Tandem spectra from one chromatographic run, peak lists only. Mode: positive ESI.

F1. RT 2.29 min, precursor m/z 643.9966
DOMINANT (>20%):
215.9141	219.0694	220.1151	324.8761	335.8699	389.8076	441.8606	442.8568	444.0620	448.3300	457.4295	467.2249	538.9064	549.0893	587.1832	600.0767	616.6431	636.0198

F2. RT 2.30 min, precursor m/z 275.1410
DOMINANT (>20%):
171.1112	208.0063	229.0702	234.9614	252.9607	257.9760	261.9057	273.1897
INTERMEDIATE (5-20%):
98.0825	216.9430

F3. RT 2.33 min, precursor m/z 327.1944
DOMINANT (>20%):
89.0613	97.0614	127.0025	133.0842	178.1163	280.9386	283.1669	290.9862
INTERMEDIATE (5-20%):
139.0528	177.1171	227.0763	229.1537	263.9167	285.2231	289.2458	308.1616	325.2766
MINOR (<5%):
194.9938

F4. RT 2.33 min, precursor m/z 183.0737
DOMINANT (>20%):
99.9454	119.0167	123.0762	139.0508	141.9588	142.9614	148.9727	159.9692	163.0111	165.0073	165.0685	177.9808	183.0764
INTERMEDIATE (5-20%):
104.9648	154.0698

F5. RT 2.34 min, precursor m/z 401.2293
DOMINANT (>20%):
89.0597	133.0866	134.0877	177.1120	188.0965	189.1106	195.1277	207.1234	248.1221	258.1358	272.8760	279.9447	313.1872	325.0638	339.2097	344.9773	399.1994	401.2307

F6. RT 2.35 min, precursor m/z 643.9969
DOMINANT (>20%):
163.0349	184.1036	195.0670	197.0711	207.1332	289.8707	301.0670	364.9176	408.0607	408.0941	417.1300	432.7320	509.1055	523.4129	526.5952	550.7717	600.8389	624.7124

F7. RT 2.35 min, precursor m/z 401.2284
DOMINANT (>20%):
89.0598	114.0515	133.0872	145.0780	162.0911	177.1073	234.0616	279.1428	282.0668	352.6523	356.9037	357.2054	360.9121	361.2766	384.1052	399.1987	399.3121	401.2334

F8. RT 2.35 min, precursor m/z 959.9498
DOMINANT (>20%):
309.0507	406.3692	442.4877	467.9333	543.9512	644.0372	648.3127	769.9886	776.0415	785.0192	804.7719	808.0541	812.2323	834.2812	869.6311	941.3827	949.9915	958.0143

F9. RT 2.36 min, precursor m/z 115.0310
DOMINANT (>20%):
97.0637	107.0328	108.9063

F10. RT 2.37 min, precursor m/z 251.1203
DOMINANT (>20%):
101.0544	130.0460	216.9368	234.9537	240.9312
INTERMEDIATE (5-20%):
117.0890	164.9332	175.1352	198.9290	204.9476	207.0326	216.9709	233.0093	237.7797
MINOR (<5%):
216.8216

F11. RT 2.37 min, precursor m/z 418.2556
DOMINANT (>20%):
401.2389	402.2412
INTERMEDIATE (5-20%):
89.0596	123.1224	133.0823	167.0411	168.0739	177.1070	279.0532	284.1616	309.0254	335.9514	339.2047	359.0677	370.9992	386.7656	394.1395	408.8660

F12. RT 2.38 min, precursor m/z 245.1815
DOMINANT (>20%):
86.0947	220.9011	245.1845
INTERMEDIATE (5-20%):
84.0427	134.9980	184.0501	193.1194	200.0821	203.0205	208.9554	210.9797	212.1393	228.9533	230.1395
MINOR (<5%):
132.0990	141.1148

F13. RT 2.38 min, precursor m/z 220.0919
DOMINANT (>20%):
189.0404	220.0955
INTERMEDIATE (5-20%):
151.1076	166.9596	167.0600	172.9781	183.9806	198.0889
MINOR (<5%):
173.9313

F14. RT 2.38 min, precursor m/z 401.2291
DOMINANT (>20%):
87.0479	101.0611	133.0801	145.0821	177.1104	203.1391	207.1314	219.0640	248.1012	251.1434	257.0283	268.1513	299.0573	330.2669	359.1006	383.2118	384.2249	399.3045

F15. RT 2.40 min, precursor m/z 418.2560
DOMINANT (>20%):
313.1846	401.2401
INTERMEDIATE (5-20%):
133.0878	153.0922	166.0616	176.0249	189.1139	194.0893	195.1234	221.1430	283.1526	285.0255	298.0850	300.8702	310.0813	345.0847	375.2245	402.2377

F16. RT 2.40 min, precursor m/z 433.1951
DOMINANT (>20%):
136.0622	139.0365	158.0905	160.0840	172.0980	173.0843	217.0901	228.1708	261.0157	279.1479	307.0793	325.0032	347.1710	396.1219	399.2033	413.2274	420.2082	431.2713

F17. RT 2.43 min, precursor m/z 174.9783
DOMINANT (>20%):
130.0407	150.0460	156.0997	156.9740

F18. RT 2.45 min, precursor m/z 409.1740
DOMINANT (>20%):
129.1015	159.1122	165.0548	201.1295	235.1091	245.0703	278.1547	290.9028	295.0431	333.1742	334.8496	338.9030	353.1197	355.0344	385.8188	393.2018	406.8944	407.1873

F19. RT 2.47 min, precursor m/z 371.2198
DOMINANT (>20%):
133.0840	177.1121	371.2246
INTERMEDIATE (5-20%):
86.0932	89.0589	178.1091	224.0417	247.0822	265.1594	278.1432	285.2069	304.0126	311.1486	329.9617	340.8572	349.6555	369.1341	369.3094

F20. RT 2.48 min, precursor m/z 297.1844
DOMINANT (>20%):
89.0615	103.0718	133.0840	133.1031	134.0904	147.1023	177.1133	191.1326	192.1303	202.9404	236.0699	267.9449	279.1950
INTERMEDIATE (5-20%):
239.0524	241.1043	250.9384	253.1683	259.0566

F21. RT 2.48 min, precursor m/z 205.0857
DOMINANT (>20%):
105.0322	137.0098	149.0076	161.0576	183.0745	185.9270	188.9775	189.0718	205.0888
INTERMEDIATE (5-20%):
176.9713	185.9998

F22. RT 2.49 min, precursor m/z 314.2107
DOMINANT (>20%):
103.0716	297.1887
INTERMEDIATE (5-20%):
89.0583	113.0904	164.9794	167.1167	175.0922	176.1154	190.0849	217.0948	221.1386	243.1341	258.8948	291.1780	292.9115	294.9095	298.1902	314.2113

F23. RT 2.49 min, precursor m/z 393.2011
DOMINANT (>20%):
133.0622	199.1317	213.1456	243.1201	259.0026	265.1016	269.1194	281.1769	296.0175	324.9472	332.2428	334.2445	348.1823	355.8869
INTERMEDIATE (5-20%):
149.0245	219.1016	358.1037	373.1792

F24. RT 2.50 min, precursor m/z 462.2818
DOMINANT (>20%):
445.2662	446.2733
INTERMEDIATE (5-20%):
133.0876	177.1121	189.1095	245.1259	245.8875	290.9092	348.2327	370.8784	372.0560	377.0501	377.1082	389.1859	393.0601	399.0809	414.9032	447.2687

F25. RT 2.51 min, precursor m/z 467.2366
DOMINANT (>20%):
122.0276	175.0424	185.0385	222.0921	240.0952	247.1411	322.1007	327.1216	337.9418	343.1124	355.8637	356.1609	394.1547	407.1926	410.0754	448.8949	449.2335	459.4771

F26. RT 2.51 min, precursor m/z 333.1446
DOMINANT (>20%):
127.0501	173.1255	186.0352	186.1148	199.0034	199.1338	201.1151	202.1236	226.8781	244.9765	275.1096	275.1417	276.9052	289.8914	321.1092	331.2191	331.3237
INTERMEDIATE (5-20%):
312.9260

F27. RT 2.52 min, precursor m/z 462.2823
DOMINANT (>20%):
247.1249	265.1429	445.2658
INTERMEDIATE (5-20%):
99.0440	133.0840	157.0665	189.1071	203.0301	239.1195	314.8344	351.1806	365.2231	370.8969	377.1758	382.1227	405.4236	413.0612	446.2705

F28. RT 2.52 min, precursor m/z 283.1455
DOMINANT (>20%):
83.0844	175.0344	175.0701	211.0478	217.1182	218.9590	221.0481	225.0358	225.0879	228.8412	235.0911	245.2262	253.0830	254.9296	260.0485	265.1422	267.1395	281.1467

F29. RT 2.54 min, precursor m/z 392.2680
DOMINANT (>20%):
213.1475	332.2422
INTERMEDIATE (5-20%):
121.0631	197.0757	215.1448	262.1259	279.1119	280.0694	333.2437	355.8744	357.8308	385.0213	392.2709
MINOR (<5%):
110.0740	212.1591	249.1055	306.1029	314.0702

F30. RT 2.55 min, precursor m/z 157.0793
DOMINANT (>20%):
157.0826
INTERMEDIATE (5-20%):
102.0918	102.9703

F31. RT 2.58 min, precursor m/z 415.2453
DOMINANT (>20%):
89.0606	133.0851	177.1134	221.1417
INTERMEDIATE (5-20%):
134.0860	190.9423	202.1086	216.1205	250.0671	281.8935	283.1752	296.8354	309.2040	311.1947	327.2019	353.2174	371.2303	378.8731

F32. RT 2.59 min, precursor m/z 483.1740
DOMINANT (>20%):
483.1795
INTERMEDIATE (5-20%):
192.0121	211.0015	217.1691	250.0754	292.1041	315.1277	318.1573	354.4064	360.1243	369.1704	463.0960	480.1772	480.6978	481.5248
MINOR (<5%):
231.0196	330.1434	403.2150

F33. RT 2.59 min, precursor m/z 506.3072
DOMINANT (>20%):
489.2881	490.2974
INTERMEDIATE (5-20%):
102.0645	133.0861	134.0877	145.0840	177.1115	190.1181	239.1476	361.8758	384.0626	417.1022	437.2419	479.5653	491.3006
MINOR (<5%):
208.1301	268.1698	341.2468

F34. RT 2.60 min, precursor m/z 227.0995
DOMINANT (>20%):
113.0192	152.0710	155.0558	165.0849	166.9842	167.0696	173.9319	184.9662	189.0371	189.1248	197.0837	198.1706	205.0913	208.0091	208.0829	208.9569	209.9558

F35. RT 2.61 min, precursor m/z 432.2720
DOMINANT (>20%):
133.0836	415.2536
INTERMEDIATE (5-20%):
89.0554	115.0358	159.0877	177.1126	237.1194	245.1827	246.8660	257.2487	264.1153	273.0316	327.2151	328.9810	372.3868	386.1417	416.2495	430.1865

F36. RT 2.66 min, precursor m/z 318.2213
DOMINANT (>20%):
199.1302	200.1324
INTERMEDIATE (5-20%):
139.1100	157.1353	185.1222	200.9402	201.1462	217.1274	260.9097	265.1656	300.9871	309.1046	310.0960
MINOR (<5%):
125.0221	188.0703	201.1292	306.0996	308.1037

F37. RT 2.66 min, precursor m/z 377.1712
DOMINANT (>20%):
115.0746	156.0730	156.9972	161.0656	227.1768	233.1620	245.0714	247.0207	265.0713	280.9182	287.0128	304.0910	305.1067	308.9048	315.0125	319.1671	320.0977	358.1992

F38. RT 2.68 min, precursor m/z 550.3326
DOMINANT (>20%):
533.3168
INTERMEDIATE (5-20%):
133.0837	146.0906	177.1142	189.1127	200.9864	295.1758	331.8765	394.1793	475.8983	481.2569	481.3166	526.5051	527.4814	534.3189	535.3183
MINOR (<5%):
262.1507	517.2502

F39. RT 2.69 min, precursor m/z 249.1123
DOMINANT (>20%):
139.0511	159.0076	167.0386	170.9632	175.0744	182.9337	183.0765	185.0720	188.0814	205.0885	207.0440	209.0296	227.1041	230.0724
INTERMEDIATE (5-20%):
147.0213	177.0544	187.0725	233.0628

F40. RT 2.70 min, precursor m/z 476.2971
DOMINANT (>20%):
459.2792
INTERMEDIATE (5-20%):
89.0580	133.0856	177.1106	460.2838	461.2835	474.2314
MINOR (<5%):
134.0911	175.0925	178.1163	216.1237	221.1325	260.1083	265.1596	327.2073	371.2355	415.2518	468.9080

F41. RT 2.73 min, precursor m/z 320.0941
DOMINANT (>20%):
98.9741	170.9913	199.1302	207.1044	239.0856	249.1091	287.0234	318.2325
INTERMEDIATE (5-20%):
167.0675	181.0569	196.0945	204.9801	205.0959	243.8948	245.0359	261.0216	297.1177	318.1997

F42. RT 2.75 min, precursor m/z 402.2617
DOMINANT (>20%):
385.2420	386.2440
INTERMEDIATE (5-20%):
103.0740	133.0863	147.1016	387.2469
MINOR (<5%):
89.0579	104.0763	177.1126	191.1250	253.1717	297.1930	341.2172

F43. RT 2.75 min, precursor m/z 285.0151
DOMINANT (>20%):
156.0088
INTERMEDIATE (5-20%):
108.0450	109.0465	137.1011	156.0588	158.0033	171.1313	184.0733	195.1462	239.1173	249.1284	283.1720	283.2591
MINOR (<5%):
155.1074	194.9746	202.1127	219.0172	275.0870

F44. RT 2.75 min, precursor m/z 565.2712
DOMINANT (>20%):
563.1359
INTERMEDIATE (5-20%):
145.0468	166.0974	181.0504	239.0884	324.0231	326.9862	385.1691	504.8230	510.1230	519.1002	536.8752	541.5025	556.5282	563.6484
MINOR (<5%):
428.8134	498.8156	505.3550

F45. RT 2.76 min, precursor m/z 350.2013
DOMINANT (>20%):
90.9807	123.1158	151.0409	166.0885	202.1057	203.1113	216.1208	237.1239	245.1496	250.1531	267.1532	281.0884	302.1252	340.8820	350.2053
INTERMEDIATE (5-20%):
123.1437	209.1517	217.1320

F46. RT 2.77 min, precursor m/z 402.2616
DOMINANT (>20%):
385.2419	386.2461
INTERMEDIATE (5-20%):
103.0749	133.0853	147.1004	177.1124	387.2501
MINOR (<5%):
89.0572	191.1234	235.1497

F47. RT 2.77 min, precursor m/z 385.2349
DOMINANT (>20%):
89.0593	103.0741	133.0837	147.0989	385.2377
INTERMEDIATE (5-20%):
99.0393	107.0727	117.0882	131.0710	147.1231	177.1061	182.0560	191.1251	251.0923	253.1755	279.0657	297.1833	383.1925

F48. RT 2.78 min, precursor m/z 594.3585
DOMINANT (>20%):
133.0835	246.1243	525.2824	547.2689	577.3403	594.3648
INTERMEDIATE (5-20%):
177.1084	197.1077	204.0974	291.8548	376.0756	507.2530	545.2709	549.1383	578.3452	578.3624	591.4736	592.2703

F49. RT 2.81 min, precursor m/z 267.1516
DOMINANT (>20%):
127.0718	137.1271	158.0749	159.0787	167.1076	181.1275	212.9178	231.1552	245.9857	249.1045	250.1095	251.1772
INTERMEDIATE (5-20%):
189.2154	226.9685

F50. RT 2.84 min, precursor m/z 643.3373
DOMINANT (>20%):
249.1157	281.0909	298.1466	305.9571	348.8676	373.0184	384.0871	450.0460	453.0687	462.7170	511.0797	545.8506	558.8156	578.2489	591.0601	608.9960	627.1482	641.3210

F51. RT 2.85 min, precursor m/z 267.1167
DOMINANT (>20%):
249.1120
INTERMEDIATE (5-20%):
187.0742	231.1010	250.1147
MINOR (<5%):
117.0699	122.9817	145.0669	149.0968	161.0936	167.1034	171.0797	189.0901	204.0757	219.1022	231.1325	234.0933	245.0432	260.0298

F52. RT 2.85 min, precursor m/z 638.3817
DOMINANT (>20%):
133.0860	196.1440	199.0544	233.1136	267.1182	283.1770	344.9530	450.7891	454.2516	462.1158	477.1494	498.1468	508.1479	521.1157	594.1990	609.1802	621.3649	622.3712

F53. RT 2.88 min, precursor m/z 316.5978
DOMINANT (>20%):
89.0565	110.9717	153.0116	159.0786	167.0685	170.0616	179.0185	184.0235	184.0533	189.0072	207.0583	208.1098	248.0755	249.1098	301.1569	302.1558	305.0954	314.0989

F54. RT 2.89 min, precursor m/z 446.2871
DOMINANT (>20%):
429.2698	430.2698
INTERMEDIATE (5-20%):
89.0592	103.0746	133.0853	147.1001	177.1086	191.1295	221.1375	431.2740	444.1754
MINOR (<5%):
166.0828	235.1512	236.1240	267.1792	385.2457	429.1880	430.7356

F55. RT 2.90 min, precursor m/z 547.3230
DOMINANT (>20%):
128.0436	187.0164	207.1390	242.1321	296.9440	312.9438	328.2655	392.2194	403.3704	443.1821	459.1300	460.2745	480.2146	526.5130	526.9781	540.6057	542.2648	545.2065

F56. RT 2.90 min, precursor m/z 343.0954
DOMINANT (>20%):
114.0303	133.0824	181.0471	183.0974	219.0148	249.1114	251.0807	286.8927	325.0909	341.1970	341.2669
INTERMEDIATE (5-20%):
207.0914	213.0715	230.9329	257.0874	264.0693	294.0363	297.1588

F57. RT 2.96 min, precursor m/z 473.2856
DOMINANT (>20%):
89.0578	103.0735	133.0859	147.1007	177.1103
INTERMEDIATE (5-20%):
104.0784	134.0889	148.1067	175.0957	191.1298	192.1282	221.1374	222.1495	235.1512	265.1633	309.1838	386.2429	429.2671

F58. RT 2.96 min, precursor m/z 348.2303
DOMINANT (>20%):
229.1430
INTERMEDIATE (5-20%):
230.1480	326.1471
MINOR (<5%):
97.0667	108.9554	115.0378	201.0941	201.1296	217.1430	225.0430	231.1521	250.1192	252.9551	261.8340	290.1360	304.1269	315.1609	335.3655

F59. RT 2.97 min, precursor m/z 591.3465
DOMINANT (>20%):
90.0611	133.0849	175.0962	177.1102	197.0836	221.1352	234.0890	265.1594	315.0598	323.0389	327.2055	366.1412	371.0063	383.1546	385.0918	428.0336	433.0662	452.9626

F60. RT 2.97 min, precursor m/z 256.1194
DOMINANT (>20%):
251.0787	256.1211
INTERMEDIATE (5-20%):
146.0551	177.0251	177.0882	179.0699	183.0732	189.0381	207.0519	213.1001	220.1357	221.0349	233.0270	233.0646	234.1154	237.9511	239.9335	243.0930

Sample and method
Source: Homo sapiens
Instrument: maXis
Preparation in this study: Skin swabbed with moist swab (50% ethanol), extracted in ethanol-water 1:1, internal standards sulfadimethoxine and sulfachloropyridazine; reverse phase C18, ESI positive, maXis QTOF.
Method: C18 reverse phase, ESI positive, maXis
Extract: ethanol-water 1:1
Clinical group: healthy
Material: facial skin swab
Title: Shiseido skin samples
Tags: skin, beauty products
Repository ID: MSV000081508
